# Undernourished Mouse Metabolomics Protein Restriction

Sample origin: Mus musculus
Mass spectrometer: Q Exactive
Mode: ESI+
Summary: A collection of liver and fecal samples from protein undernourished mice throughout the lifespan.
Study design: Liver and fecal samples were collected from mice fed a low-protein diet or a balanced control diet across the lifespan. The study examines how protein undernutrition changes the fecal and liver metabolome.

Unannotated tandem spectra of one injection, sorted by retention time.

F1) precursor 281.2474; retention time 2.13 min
mz = np.array([55.0544, 67.0542, 69.0698, 81.0697, 83.0854, 95.0854, 97.1011, 136.0755, 245.2264, 263.2366])
rel = np.array([63, 34, 100, 61, 77, 60, 60, 32, 46, 43])

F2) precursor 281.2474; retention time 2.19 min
mz = np.array([55.0544, 67.0542, 69.0699, 81.0697, 83.0854, 95.0854, 97.1011, 136.0755, 245.2260, 263.2368])
rel = np.array([54, 31, 100, 51, 73, 62, 59, 38, 38, 40])

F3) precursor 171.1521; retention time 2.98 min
mz = np.array([55.0553, 72.0455, 79.0554, 83.0867, 86.0977, 89.0723, 89.9412, 111.0456, 148.9793, 171.1517])
rel = np.array([35, 85, 9, 30, 11, 83, 11, 10, 21, 100])

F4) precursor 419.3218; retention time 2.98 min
mz = np.array([57.0710, 70.0662, 71.0866, 72.0818, 85.1024, 86.0977, 120.0827, 127.1499, 149.0257, 175.1213])
rel = np.array([55, 35, 100, 10, 54, 18, 10, 9, 93, 14])

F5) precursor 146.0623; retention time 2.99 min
mz = np.array([58.0662, 72.0818, 74.0248, 86.0976, 91.0552, 100.1134, 112.1135, 118.0667, 123.9661, 146.0621])
rel = np.array([6, 26, 5, 31, 11, 18, 7, 100, 7, 68])

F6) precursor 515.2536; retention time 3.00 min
mz = np.array([70.0661, 72.0817, 86.0976, 116.0722, 127.0883, 141.1042, 155.0848, 169.0994, 186.1263, 302.1385])
rel = np.array([100, 18, 25, 4, 9, 6, 5, 4, 6, 63])

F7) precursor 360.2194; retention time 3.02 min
mz = np.array([55.0553, 72.0819, 84.0455, 84.0819, 86.0977, 129.1045, 148.0627, 185.1677, 213.1630, 261.1474])
rel = np.array([7, 91, 5, 11, 100, 6, 16, 46, 41, 12])

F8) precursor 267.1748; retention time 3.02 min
mz = np.array([55.0554, 56.0505, 72.0819, 74.0612, 120.0827, 137.0619, 166.0885, 179.0734, 250.1477, 267.1743])
rel = np.array([3, 3, 68, 20, 8, 100, 7, 12, 52, 60])

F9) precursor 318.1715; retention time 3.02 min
mz = np.array([70.0663, 84.0457, 86.0977, 102.0566, 132.1038, 141.0678, 143.1203, 159.0787, 187.0743, 189.1260])
rel = np.array([13, 34, 100, 24, 36, 24, 38, 26, 35, 35])

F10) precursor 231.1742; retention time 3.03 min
mz = np.array([55.0554, 69.0710, 72.0819, 86.0977, 132.1039, 185.1680, 231.1739])
rel = np.array([9, 7, 100, 78, 6, 3, 11])

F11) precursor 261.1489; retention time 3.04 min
mz = np.array([56.0506, 69.0710, 84.0457, 86.0977, 130.0520, 132.1040, 167.0846, 198.1151, 244.1214, 261.1486])
rel = np.array([5, 9, 70, 100, 13, 49, 6, 9, 8, 21])

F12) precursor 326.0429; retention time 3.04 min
mz = np.array([70.0662, 213.1268, 232.0323, 233.0400, 246.0477, 260.0273, 261.0355, 279.9995, 308.0316, 326.0422])
rel = np.array([52, 28, 17, 52, 31, 23, 28, 25, 40, 100])

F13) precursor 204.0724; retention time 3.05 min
mz = np.array([58.9960, 73.0659, 82.0664, 86.0072, 120.0826, 132.0133, 140.0550, 176.0730, 186.0610, 204.0715])
rel = np.array([22, 20, 63, 47, 20, 18, 54, 22, 100, 70])

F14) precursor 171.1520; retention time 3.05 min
mz = np.array([55.0553, 72.0454, 79.0555, 83.0867, 89.0722, 89.9412, 97.1028, 130.9682, 148.9794, 171.1517])
rel = np.array([31, 91, 11, 35, 87, 9, 8, 12, 17, 100])

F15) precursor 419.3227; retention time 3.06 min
mz = np.array([57.0710, 70.0663, 71.0867, 72.0820, 85.1025, 86.0977, 120.0824, 127.1500, 149.0257, 175.1216])
rel = np.array([49, 65, 100, 7, 47, 21, 16, 10, 85, 23])

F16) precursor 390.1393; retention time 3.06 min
mz = np.array([56.0506, 61.0118, 84.0457, 86.0977, 102.0566, 104.0545, 130.0521, 148.0627, 167.0841, 215.0886])
rel = np.array([48, 16, 92, 32, 55, 16, 26, 100, 85, 18])

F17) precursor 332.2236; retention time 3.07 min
mz = np.array([69.0711, 72.0819, 86.0978, 139.1143, 185.1687, 199.1838, 203.1309, 213.1628, 227.1788, 259.1946])
rel = np.array([8, 15, 100, 5, 6, 22, 6, 5, 12, 7])

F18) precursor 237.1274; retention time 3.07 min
mz = np.array([72.0819, 86.0978, 120.0465, 120.0827, 121.0302, 139.0528, 162.0575, 166.0891, 191.1203, 237.1272])
rel = np.array([6, 6, 35, 100, 7, 5, 43, 66, 7, 10])

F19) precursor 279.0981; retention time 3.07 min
mz = np.array([67.0555, 70.0662, 81.0712, 95.0871, 116.0721, 136.0777, 149.0257, 201.0494, 219.0602, 279.0976])
rel = np.array([15, 11, 13, 14, 10, 12, 91, 29, 44, 100])

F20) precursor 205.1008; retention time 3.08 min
mz = np.array([118.0669, 130.0671, 132.0828, 142.0672, 143.0751, 144.0830, 146.0623, 159.0941, 170.0627, 188.0734])
rel = np.array([36, 3, 10, 4, 6, 18, 90, 9, 7, 100])

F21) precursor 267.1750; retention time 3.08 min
mz = np.array([56.0505, 72.0819, 74.0612, 120.0826, 137.0618, 166.0887, 179.0727, 235.7979, 250.1475, 267.1741])
rel = np.array([8, 77, 52, 28, 100, 17, 11, 4, 49, 64])

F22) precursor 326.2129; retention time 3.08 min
mz = np.array([70.0662, 213.1264, 232.0319, 233.0400, 246.0481, 260.0276, 261.0354, 280.0002, 295.0240, 308.0313])
rel = np.array([77, 37, 29, 100, 71, 38, 52, 49, 22, 86])

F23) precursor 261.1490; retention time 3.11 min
mz = np.array([56.0507, 69.0710, 84.0457, 86.0977, 102.0566, 130.0519, 132.1040, 198.1157, 244.1217, 261.1483])
rel = np.array([5, 8, 63, 100, 3, 12, 50, 11, 10, 22])

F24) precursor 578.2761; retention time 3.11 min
mz = np.array([60.0455, 84.0457, 86.0978, 102.0565, 173.1313, 241.0854, 328.1200, 346.1281, 413.2083, 441.2047])
rel = np.array([37, 68, 100, 39, 34, 17, 24, 16, 15, 18])

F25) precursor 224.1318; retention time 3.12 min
mz = np.array([58.0662, 60.0819, 79.0554, 91.0555, 93.0713, 119.0511, 121.0666, 165.0571, 200.9757, 224.1313])
rel = np.array([13, 10, 24, 17, 76, 9, 27, 44, 7, 100])

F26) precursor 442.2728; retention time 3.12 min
mz = np.array([70.0662, 72.0817, 86.0976, 110.0729, 133.0630, 185.1677, 213.0896, 213.1629, 230.1168])
rel = np.array([100, 5, 24, 3, 6, 5, 8, 3, 85])

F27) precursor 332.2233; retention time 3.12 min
mz = np.array([69.0709, 72.0818, 86.0976, 139.1139, 185.1677, 199.1832, 203.1308, 213.1628, 227.1785, 259.1940])
rel = np.array([6, 22, 100, 4, 16, 21, 7, 10, 12, 7])

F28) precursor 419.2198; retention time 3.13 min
mz = np.array([57.0710, 70.0662, 71.0866, 85.1024, 86.0976, 102.0564, 132.1039, 149.0256, 173.0944, 219.1374])
rel = np.array([58, 47, 100, 50, 46, 48, 22, 93, 27, 48])

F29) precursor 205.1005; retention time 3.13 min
mz = np.array([118.0668, 130.0671, 132.0827, 142.0672, 143.0749, 144.0828, 146.0621, 159.0940, 170.0624, 188.0733])
rel = np.array([36, 3, 11, 3, 5, 19, 90, 10, 7, 100])

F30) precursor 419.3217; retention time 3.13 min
mz = np.array([57.0710, 70.0662, 71.0866, 85.1024, 86.0976, 102.0564, 120.0826, 149.0256, 173.0948, 219.1370])
rel = np.array([48, 56, 100, 39, 39, 40, 24, 92, 24, 52])

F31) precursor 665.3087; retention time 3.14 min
mz = np.array([60.0455, 84.0456, 86.0976, 102.0564, 126.0568, 171.0789, 189.0893, 217.0851, 415.1513, 528.2377])
rel = np.array([49, 52, 100, 62, 63, 39, 75, 66, 32, 49])

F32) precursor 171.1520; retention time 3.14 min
mz = np.array([55.0553, 72.0455, 79.0553, 83.0867, 86.0975, 89.0722, 111.0457, 130.9682, 148.9792, 171.1515])
rel = np.array([26, 100, 13, 29, 8, 88, 10, 9, 26, 94])

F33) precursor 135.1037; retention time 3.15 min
mz = np.array([59.0502, 73.0658, 89.0610, 91.0556, 93.0710, 107.0505])
rel = np.array([6, 100, 11, 8, 5, 5])

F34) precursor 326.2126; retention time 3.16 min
mz = np.array([70.0662, 86.0976, 110.0729, 116.0723, 211.1469, 213.1261, 233.0398, 246.0483, 261.0349, 308.0317])
rel = np.array([100, 30, 17, 17, 21, 47, 37, 24, 16, 28])

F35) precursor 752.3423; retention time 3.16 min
mz = np.array([60.0454, 84.0455, 86.0976, 102.0564, 147.0781, 157.0628, 199.0744, 520.1956, 615.2704, 633.2843])
rel = np.array([46, 72, 56, 100, 18, 23, 25, 19, 25, 17])

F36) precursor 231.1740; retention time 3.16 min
mz = np.array([55.0553, 69.0709, 72.0818, 86.0976, 132.1039, 185.1674, 231.1738])
rel = np.array([6, 4, 60, 100, 3, 4, 11])

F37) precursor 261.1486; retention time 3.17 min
mz = np.array([56.0505, 69.0709, 84.0456, 86.0976, 130.0519, 132.1039, 198.1153, 244.1213, 261.1482])
rel = np.array([5, 6, 65, 100, 12, 56, 12, 9, 24])

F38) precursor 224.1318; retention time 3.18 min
mz = np.array([58.0662, 60.0819, 79.0554, 91.0556, 93.0713, 119.0508, 121.0667, 165.0572, 200.9753, 224.1313])
rel = np.array([14, 8, 26, 21, 71, 11, 28, 43, 7, 100])

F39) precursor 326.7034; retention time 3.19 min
mz = np.array([70.0662, 86.0976, 88.0405, 110.0728, 116.0727, 211.1476, 213.1250, 233.0399, 233.0947, 308.0324])
rel = np.array([100, 40, 36, 29, 14, 26, 39, 22, 13, 15])

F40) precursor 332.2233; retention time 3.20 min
mz = np.array([72.0818, 86.0976, 121.1030, 139.1139, 185.1677, 199.1834, 203.1306, 213.1627, 227.1787, 259.1938])
rel = np.array([28, 100, 5, 6, 16, 17, 6, 12, 12, 7])

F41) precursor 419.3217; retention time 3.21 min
mz = np.array([57.0709, 70.0662, 71.0866, 85.1024, 86.0976, 102.0564, 120.0825, 149.0256, 173.0948, 219.1370])
rel = np.array([45, 58, 100, 50, 58, 67, 75, 84, 42, 86])

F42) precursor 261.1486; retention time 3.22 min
mz = np.array([56.0506, 84.0456, 86.0976, 130.0518, 132.1038, 142.0519, 198.1153, 244.1215, 261.1481])
rel = np.array([4, 67, 100, 13, 60, 4, 10, 11, 27])

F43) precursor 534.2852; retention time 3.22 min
mz = np.array([72.0819, 86.0977, 102.0564, 173.1312, 201.1265, 229.1219, 298.1452, 306.1702, 316.1556, 411.2281])
rel = np.array([100, 45, 15, 32, 38, 25, 14, 10, 16, 12])

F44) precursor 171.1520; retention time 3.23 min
mz = np.array([55.0553, 72.0455, 83.0869, 86.0973, 89.0722, 89.9409, 111.0457, 130.9681, 148.9789, 171.1516])
rel = np.array([23, 86, 31, 7, 77, 7, 9, 8, 16, 100])

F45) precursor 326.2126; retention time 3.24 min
mz = np.array([70.0662, 86.0977, 110.0731, 116.0724, 183.1523, 211.1472, 213.1261, 233.0398, 246.0477, 308.0320])
rel = np.array([100, 27, 15, 15, 15, 22, 49, 14, 9, 13])

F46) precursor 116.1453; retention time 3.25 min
mz = np.array([70.0662, 72.0818, 74.0975, 116.1451])
rel = np.array([9, 2, 48, 100])

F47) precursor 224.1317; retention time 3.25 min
mz = np.array([58.0662, 60.0818, 79.0554, 91.0556, 93.0713, 95.0504, 119.0507, 121.0666, 165.0571, 224.1313])
rel = np.array([13, 9, 18, 15, 62, 6, 9, 18, 37, 100])

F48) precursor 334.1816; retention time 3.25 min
mz = np.array([86.0977, 130.0670, 130.0881, 132.0465, 157.0784, 158.0622, 175.0891, 203.0841, 221.0952, 334.1807])
rel = np.array([81, 29, 16, 14, 14, 40, 66, 13, 100, 14])

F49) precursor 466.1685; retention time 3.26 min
mz = np.array([70.0662, 72.0819, 84.0821, 99.0567, 120.0825, 127.0885, 159.0607, 169.0996, 201.0724, 466.1678])
rel = np.array([15, 18, 9, 4, 7, 24, 5, 19, 5, 100])

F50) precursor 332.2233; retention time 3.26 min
mz = np.array([69.0710, 72.0818, 86.0976, 139.1138, 185.1672, 199.1836, 203.1305, 219.1367, 227.1783, 259.1944])
rel = np.array([8, 13, 100, 4, 7, 21, 8, 4, 14, 7])

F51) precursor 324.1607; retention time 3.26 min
mz = np.array([60.0455, 83.0615, 86.0614, 113.0725, 120.0826, 131.0835, 159.0789, 166.0888, 253.1223, 296.2006])
rel = np.array([46, 17, 7, 11, 100, 34, 39, 76, 24, 8])

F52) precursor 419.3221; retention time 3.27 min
mz = np.array([57.0710, 70.0662, 71.0866, 85.1024, 86.0977, 102.0565, 120.0826, 149.0255, 201.0903, 219.1370])
rel = np.array([49, 31, 100, 43, 23, 23, 24, 83, 14, 29])

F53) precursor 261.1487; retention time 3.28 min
mz = np.array([56.0505, 84.0457, 86.0977, 130.0520, 132.1039, 142.0518, 198.1154, 244.1215, 261.1484])
rel = np.array([4, 70, 100, 11, 58, 4, 12, 11, 25])

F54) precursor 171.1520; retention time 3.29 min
mz = np.array([55.0553, 72.0455, 83.0867, 89.0723, 89.9412, 107.0871, 107.9518, 111.0456, 148.9792, 171.1517])
rel = np.array([27, 92, 32, 79, 8, 5, 6, 7, 14, 100])

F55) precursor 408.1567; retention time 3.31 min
mz = np.array([122.0618, 134.0621, 136.0413, 150.0576, 151.0412, 178.0526, 179.0365, 196.0629, 238.0742, 358.1174])
rel = np.array([19, 18, 23, 26, 51, 27, 100, 22, 25, 45])

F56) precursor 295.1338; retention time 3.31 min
mz = np.array([84.0456, 86.0977, 103.0559, 120.0826, 130.0518, 136.0639, 136.0777, 166.0887, 186.0939, 295.1329])
rel = np.array([35, 7, 6, 100, 6, 6, 20, 49, 8, 10])

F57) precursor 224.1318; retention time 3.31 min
mz = np.array([58.0662, 60.0818, 79.0553, 91.0556, 93.0713, 119.0509, 121.0666, 155.9770, 165.0572, 224.1313])
rel = np.array([15, 8, 20, 18, 64, 9, 23, 8, 36, 100])

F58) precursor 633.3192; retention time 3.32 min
mz = np.array([72.0819, 84.0456, 86.0976, 102.0564, 141.0680, 159.0788, 187.0745, 300.1593, 399.2286, 528.2740])
rel = np.array([35, 10, 100, 13, 12, 14, 20, 30, 16, 10])

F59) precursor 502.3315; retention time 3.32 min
mz = np.array([70.0661, 84.0820, 86.0976, 129.1037, 130.0880, 147.1149, 215.1416, 243.1375, 260.2000, 502.3310])
rel = np.array([14, 38, 100, 16, 20, 23, 19, 12, 19, 77])

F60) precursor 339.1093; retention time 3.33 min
mz = np.array([68.0506, 72.0818, 88.0406, 133.0339, 137.0618, 150.0604, 162.0607, 245.0988, 293.1027, 339.1084])
rel = np.array([17, 16, 100, 18, 19, 16, 31, 81, 19, 38])

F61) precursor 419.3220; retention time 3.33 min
mz = np.array([57.0710, 70.0661, 71.0866, 84.0457, 85.1024, 86.0976, 102.0562, 120.0827, 149.0255, 219.1369])
rel = np.array([54, 28, 100, 11, 51, 18, 14, 16, 97, 12])

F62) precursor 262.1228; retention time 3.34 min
mz = np.array([84.0457, 86.0976, 130.0670, 132.0828, 132.1038, 146.0622, 188.0733, 205.0996, 216.1157, 262.1226])
rel = np.array([39, 53, 24, 39, 27, 51, 100, 34, 20, 29])

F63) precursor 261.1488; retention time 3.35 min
mz = np.array([56.0505, 84.0456, 86.0611, 86.0977, 130.0519, 132.1039, 142.0521, 198.1154, 244.1214, 261.1484])
rel = np.array([4, 66, 3, 100, 12, 57, 3, 13, 11, 24])

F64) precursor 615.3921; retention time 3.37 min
mz = np.array([70.0662, 72.0818, 86.0976, 102.0564, 175.1214, 183.1157, 185.1670, 201.1261, 229.1215, 615.3909])
rel = np.array([18, 48, 43, 10, 14, 14, 10, 30, 17, 100])

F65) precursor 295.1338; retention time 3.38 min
mz = np.array([84.0456, 103.0557, 120.0825, 130.0518, 134.0832, 136.0638, 162.0433, 166.0887, 186.0941, 295.1324])
rel = np.array([35, 6, 100, 6, 8, 27, 13, 47, 7, 9])

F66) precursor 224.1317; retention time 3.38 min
mz = np.array([58.0662, 60.0818, 79.0554, 91.0556, 93.0712, 119.0511, 121.0666, 165.0570, 200.9756, 224.1312])
rel = np.array([15, 8, 22, 16, 72, 10, 24, 39, 5, 100])

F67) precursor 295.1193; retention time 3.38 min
mz = np.array([84.0456, 103.0558, 120.0826, 130.0518, 134.0832, 136.0638, 162.0433, 166.0887, 186.0941, 232.0998])
rel = np.array([34, 7, 100, 6, 8, 29, 13, 50, 8, 6])

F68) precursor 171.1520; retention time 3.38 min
mz = np.array([55.0553, 72.0454, 79.0554, 83.0867, 86.0974, 89.0722, 89.9411, 130.9682, 148.9792, 171.1516])
rel = np.array([32, 86, 7, 29, 6, 79, 7, 6, 14, 100])

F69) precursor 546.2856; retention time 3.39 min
mz = np.array([72.0818, 86.0976, 102.0565, 141.0680, 159.0787, 184.0763, 187.0738, 247.1321, 300.1602, 399.2296])
rel = np.array([36, 100, 11, 9, 10, 13, 15, 18, 23, 10])

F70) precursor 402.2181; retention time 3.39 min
mz = np.array([70.0663, 81.0710, 84.0819, 86.0976, 99.0455, 102.0928, 123.1186, 145.0516, 202.1103, 402.2177])
rel = np.array([19, 30, 23, 19, 14, 16, 37, 63, 100, 99])

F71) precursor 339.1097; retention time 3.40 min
mz = np.array([61.0117, 88.0406, 104.0545, 133.0334, 150.0605, 151.0888, 162.0606, 199.0923, 245.0986, 339.1098])
rel = np.array([19, 100, 21, 23, 22, 17, 24, 21, 84, 34])

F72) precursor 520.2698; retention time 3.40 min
mz = np.array([70.0663, 84.0457, 86.0976, 102.0565, 173.0946, 173.1310, 201.0897, 201.1268, 270.1121, 383.1988])
rel = np.array([19, 20, 100, 52, 46, 40, 39, 19, 29, 35])

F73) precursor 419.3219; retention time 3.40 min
mz = np.array([57.0709, 70.0662, 71.0866, 72.0818, 85.1024, 86.0975, 127.0885, 127.1502, 149.0255, 159.0940])
rel = np.array([50, 18, 100, 15, 43, 13, 12, 6, 93, 7])

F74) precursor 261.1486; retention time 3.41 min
mz = np.array([69.0711, 70.0662, 84.0456, 86.0976, 120.0825, 130.0515, 132.1038, 198.1154, 244.1210, 261.1482])
rel = np.array([5, 5, 62, 100, 4, 10, 61, 10, 9, 21])

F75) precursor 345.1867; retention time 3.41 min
mz = np.array([70.0661, 72.0818, 84.0821, 86.0976, 96.0458, 116.0720, 137.0617, 179.0731, 250.1472, 345.1853])
rel = np.array([25, 45, 6, 16, 6, 3, 100, 14, 43, 68])

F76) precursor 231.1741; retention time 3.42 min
mz = np.array([55.0553, 72.0818, 86.0977, 132.1040, 231.1739])
rel = np.array([11, 100, 21, 4, 6])

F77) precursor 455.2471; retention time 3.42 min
mz = np.array([70.0661, 86.0975, 110.0729, 130.0670, 132.0827, 144.0827, 156.0790, 159.0941, 170.0626, 455.2458])
rel = np.array([15, 9, 75, 9, 7, 8, 100, 18, 10, 26])

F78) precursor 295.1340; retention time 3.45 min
mz = np.array([84.0457, 91.0554, 120.0826, 134.0829, 136.0639, 136.0777, 162.0433, 166.0888, 186.0941, 295.1321])
rel = np.array([30, 7, 100, 10, 36, 50, 18, 48, 8, 12])

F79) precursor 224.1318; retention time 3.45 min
mz = np.array([58.0662, 60.0819, 79.0553, 91.0555, 93.0712, 119.0506, 121.0666, 165.0569, 200.9757, 224.1314])
rel = np.array([12, 8, 25, 20, 67, 8, 27, 36, 6, 100])

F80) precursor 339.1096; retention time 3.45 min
mz = np.array([61.0117, 68.0507, 88.0405, 120.0823, 150.0600, 162.0605, 199.0928, 245.0989, 293.1029, 339.1095])
rel = np.array([19, 19, 100, 21, 16, 23, 22, 89, 18, 35])

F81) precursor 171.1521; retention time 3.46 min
mz = np.array([55.0553, 72.0455, 79.0553, 83.0866, 89.0723, 89.9411, 111.0455, 125.0614, 148.9786, 171.1517])
rel = np.array([23, 97, 6, 30, 94, 6, 7, 6, 16, 100])

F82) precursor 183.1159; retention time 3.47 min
mz = np.array([56.9433, 96.0822, 110.0617, 113.9654, 124.0776, 131.9762, 138.0935, 159.9714, 166.0887, 183.1156])
rel = np.array([4, 7, 6, 19, 100, 7, 10, 5, 27, 25])

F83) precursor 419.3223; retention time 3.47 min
mz = np.array([57.0710, 70.0663, 71.0866, 72.0817, 84.0456, 85.1024, 86.0977, 120.0826, 136.0778, 149.0256])
rel = np.array([48, 13, 100, 16, 9, 49, 16, 8, 13, 80])

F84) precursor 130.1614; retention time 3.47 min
mz = np.array([57.0710, 74.0247, 74.0975, 84.0456, 84.0820, 85.0660, 86.0976, 87.0054, 88.1134, 130.1610])
rel = np.array([9, 14, 8, 7, 8, 2, 2, 6, 49, 100])

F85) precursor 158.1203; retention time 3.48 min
mz = np.array([55.9355, 56.0506, 69.0709, 86.0977, 102.0564, 112.1137, 128.9526, 135.9474, 146.9637, 158.1198])
rel = np.array([33, 43, 21, 40, 24, 100, 23, 11, 13, 23])

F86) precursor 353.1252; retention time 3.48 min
mz = np.array([56.0506, 61.0117, 82.0662, 102.0565, 104.0544, 130.0703, 133.0338, 176.0766, 259.1146, 353.1247])
rel = np.array([27, 26, 21, 64, 19, 18, 35, 100, 48, 32])

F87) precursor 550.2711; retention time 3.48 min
mz = np.array([110.0729, 189.0794, 190.0639, 217.0750, 235.0859, 304.1083, 322.1187, 417.1940, 435.2055, 550.2682])
rel = np.array([32, 25, 47, 33, 100, 65, 27, 45, 55, 49])

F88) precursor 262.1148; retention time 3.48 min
mz = np.array([67.0553, 69.0709, 70.0298, 81.0710, 86.0976, 109.1028, 123.1187, 126.0238, 206.0511, 262.1147])
rel = np.array([31, 11, 10, 21, 11, 100, 45, 18, 16, 27])

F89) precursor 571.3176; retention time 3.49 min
mz = np.array([70.0662, 72.0819, 84.0456, 86.0976, 102.0564, 133.0629, 213.0900, 215.1420, 230.1168, 243.1373])
rel = np.array([100, 21, 8, 21, 8, 8, 9, 24, 94, 10])

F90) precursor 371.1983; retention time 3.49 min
mz = np.array([70.0662, 72.0818, 87.0566, 114.0931, 116.0723, 142.0886, 196.0632, 213.0899, 230.1171, 354.1725])
rel = np.array([82, 92, 100, 71, 94, 49, 87, 31, 43, 30])

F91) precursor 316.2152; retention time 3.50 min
mz = np.array([70.0662, 72.0818, 81.0710, 84.0820, 86.0977, 102.0929, 116.0725, 123.1185, 199.1841, 316.2160])
rel = np.array([7, 16, 17, 11, 38, 100, 12, 17, 8, 50])

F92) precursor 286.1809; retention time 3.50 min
mz = np.array([70.0662, 72.0819, 86.0977, 116.0723, 143.1201, 171.1154])
rel = np.array([52, 4, 59, 100, 36, 7])

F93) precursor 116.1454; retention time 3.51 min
mz = np.array([70.0662, 72.0817, 74.0975, 116.1451])
rel = np.array([15, 2, 49, 100])

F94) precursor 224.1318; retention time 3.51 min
mz = np.array([58.0662, 60.0819, 79.0554, 91.0556, 93.0713, 119.0509, 121.0667, 155.9771, 165.0572, 224.1314])
rel = np.array([19, 10, 26, 19, 70, 9, 24, 8, 41, 100])

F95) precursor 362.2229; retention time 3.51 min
mz = np.array([60.0818, 81.0710, 85.0297, 95.0870, 109.1028, 137.0981, 139.0776, 165.0936, 239.1319, 362.2224])
rel = np.array([16, 8, 67, 51, 9, 23, 9, 26, 11, 100])

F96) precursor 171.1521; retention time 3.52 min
mz = np.array([55.0553, 72.0455, 79.0555, 83.0866, 86.0978, 89.0723, 89.9414, 111.0459, 148.9792, 171.1517])
rel = np.array([29, 100, 6, 26, 8, 79, 7, 8, 17, 96])

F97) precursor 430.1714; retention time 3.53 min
mz = np.array([70.0662, 72.0818, 86.0978, 124.0777, 136.0778, 164.0731, 182.0839, 245.1321, 287.1428, 305.1538])
rel = np.array([51, 13, 32, 15, 56, 100, 71, 40, 39, 68])

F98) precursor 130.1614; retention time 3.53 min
mz = np.array([57.0710, 74.0247, 74.0975, 84.0456, 84.0821, 85.0662, 86.0978, 87.0053, 88.1134, 130.1610])
rel = np.array([12, 12, 12, 6, 7, 2, 2, 7, 41, 100])

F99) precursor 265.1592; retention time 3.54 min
mz = np.array([55.0553, 72.0819, 86.0977, 120.0826, 166.0889, 265.1583])
rel = np.array([11, 100, 3, 22, 11, 6])

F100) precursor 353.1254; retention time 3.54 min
mz = np.array([56.0505, 61.0117, 82.0663, 102.0565, 130.0706, 133.0338, 176.0766, 259.1147, 307.1184, 353.1251])
rel = np.array([24, 27, 26, 66, 22, 45, 100, 50, 20, 35])

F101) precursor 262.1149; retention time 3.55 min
mz = np.array([67.0553, 69.0710, 70.0298, 81.0711, 86.0977, 109.1028, 123.1187, 126.0238, 206.0513, 262.1143])
rel = np.array([28, 8, 6, 10, 9, 100, 15, 16, 17, 24])

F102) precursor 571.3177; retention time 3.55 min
mz = np.array([70.0662, 72.0818, 84.0455, 86.0977, 102.0565, 133.0625, 213.0896, 215.1422, 230.1167, 243.1373])
rel = np.array([100, 20, 7, 23, 7, 7, 8, 22, 92, 8])

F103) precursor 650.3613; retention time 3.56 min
mz = np.array([83.0614, 84.0456, 84.0820, 86.0978, 120.0826, 129.1040, 196.1477, 197.1316, 633.3309, 650.3611])
rel = np.array([29, 75, 71, 43, 100, 28, 28, 30, 37, 95])

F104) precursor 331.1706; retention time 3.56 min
mz = np.array([57.0709, 86.0977, 159.1040, 224.1105, 239.1216, 254.1210, 282.1148, 296.1319, 299.1429, 331.1699])
rel = np.array([16, 18, 57, 16, 34, 100, 21, 25, 22, 39])

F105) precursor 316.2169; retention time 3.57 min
mz = np.array([62.0611, 81.0711, 84.0820, 86.0976, 102.0928, 115.0408, 123.1187, 128.1090, 316.2163])
rel = np.array([6, 14, 10, 5, 100, 5, 20, 4, 53])

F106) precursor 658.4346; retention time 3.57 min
mz = np.array([70.0662, 72.0818, 86.0977, 143.1201, 158.0946, 171.1150, 175.1220, 270.1851, 317.1499, 658.4335])
rel = np.array([24, 54, 46, 27, 7, 20, 8, 7, 7, 100])

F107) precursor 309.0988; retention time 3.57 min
mz = np.array([56.0505, 61.0117, 72.0818, 87.0275, 102.0564, 104.0543, 133.0338, 150.0605, 291.1366, 309.0981])
rel = np.array([65, 44, 8, 12, 5, 85, 63, 44, 4, 100])

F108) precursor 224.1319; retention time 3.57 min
mz = np.array([58.0662, 60.0819, 79.0554, 91.0556, 93.0713, 95.0506, 119.0512, 121.0666, 165.0570, 224.1314])
rel = np.array([13, 9, 22, 19, 68, 6, 8, 25, 34, 100])

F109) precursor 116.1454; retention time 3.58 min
mz = np.array([70.0662, 72.0819, 74.0975, 116.1451])
rel = np.array([11, 2, 46, 100])

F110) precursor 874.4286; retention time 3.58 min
mz = np.array([60.0455, 70.0662, 84.0456, 86.0977, 102.0565, 189.0898, 217.0850, 317.1500, 459.2161, 558.2855])
rel = np.array([24, 100, 28, 26, 62, 40, 42, 59, 23, 26])

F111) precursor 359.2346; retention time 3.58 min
mz = np.array([69.0710, 72.0819, 83.0614, 84.0456, 86.0976, 131.1199, 183.1156, 228.1377, 242.1533, 246.1486])
rel = np.array([8, 15, 12, 16, 100, 13, 10, 11, 30, 7])

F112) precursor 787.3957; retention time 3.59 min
mz = np.array([70.0662, 86.0977, 102.0565, 126.0569, 189.0897, 217.0851, 230.1168, 346.1293, 459.2145, 558.2845])
rel = np.array([100, 27, 33, 23, 51, 59, 67, 28, 37, 33])

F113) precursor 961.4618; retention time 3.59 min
mz = np.array([60.0455, 70.0662, 84.0456, 86.0976, 102.0564, 157.0629, 217.0851, 230.1165, 633.2794, 732.3528])
rel = np.array([76, 100, 47, 39, 61, 38, 28, 31, 32, 61])

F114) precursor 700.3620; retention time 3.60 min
mz = np.array([70.0662, 84.0456, 86.0976, 102.0565, 213.0900, 230.1168, 231.1007, 241.0852, 259.0959, 372.1818])
rel = np.array([100, 23, 54, 27, 15, 87, 24, 13, 26, 18])

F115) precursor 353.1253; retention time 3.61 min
mz = np.array([56.0505, 61.0117, 82.0663, 102.0565, 130.0705, 133.0337, 176.0766, 259.1144, 307.1179, 353.1252])
rel = np.array([21, 27, 21, 65, 18, 40, 100, 45, 16, 34])

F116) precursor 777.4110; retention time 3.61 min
mz = np.array([60.0455, 84.0456, 86.0976, 101.0723, 105.0674, 120.0673, 173.1310, 201.1264, 216.1006, 464.2051])
rel = np.array([29, 22, 100, 14, 18, 12, 51, 23, 12, 9])

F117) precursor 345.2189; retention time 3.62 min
mz = np.array([72.0818, 86.0976, 87.0567, 98.0250, 127.0884, 141.1042, 169.0994, 186.1264, 200.1422, 214.1216])
rel = np.array([100, 37, 12, 12, 25, 30, 21, 94, 10, 47])

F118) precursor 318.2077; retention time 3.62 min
mz = np.array([60.0455, 72.0818, 86.0977, 87.0566, 114.0930, 132.1042, 159.1152, 173.1311, 187.1104, 201.1263])
rel = np.array([27, 65, 40, 18, 16, 7, 100, 32, 39, 13])
